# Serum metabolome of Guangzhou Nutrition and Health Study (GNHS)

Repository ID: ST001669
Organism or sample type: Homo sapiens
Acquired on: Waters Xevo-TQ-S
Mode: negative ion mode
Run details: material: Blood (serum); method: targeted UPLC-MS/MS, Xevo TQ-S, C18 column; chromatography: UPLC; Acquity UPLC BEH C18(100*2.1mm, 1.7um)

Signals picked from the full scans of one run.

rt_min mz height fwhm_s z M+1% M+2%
5.06 222.000 1.6e4 1 - - -
5.17 418.900 8.9e3 3 - - -
5.28 222.000 2.5e6 4 - - -
5.39 225.000 2.3e6 4 - - -
5.49 529.000 4.5e3 1 - - -
5.52 418.900 1.4e4 2 - - -
5.58 385.000 3.0e3 2 - - -
5.60 225.000 7.7e3 3 - - -
5.60 222.000 1.3e4 2 - - -
5.63 418.900 6.9e3 2 - - -
5.64 222.000 3.9e3 2 - - -
5.65 407.000 8.2e3 2 - - -
5.70 225.000 2.2e3 2 - - -
5.72 398.100 1.3e6 3 - - -
5.76 225.000 6.4e3 1 - - -
5.79 286.000 1.9e4 1 - - -
5.79 222.000 1.9e3 2 - - -
5.90 385.000 1.2e4 2 - - -
5.93 373.000 4.5e4 3 - - -
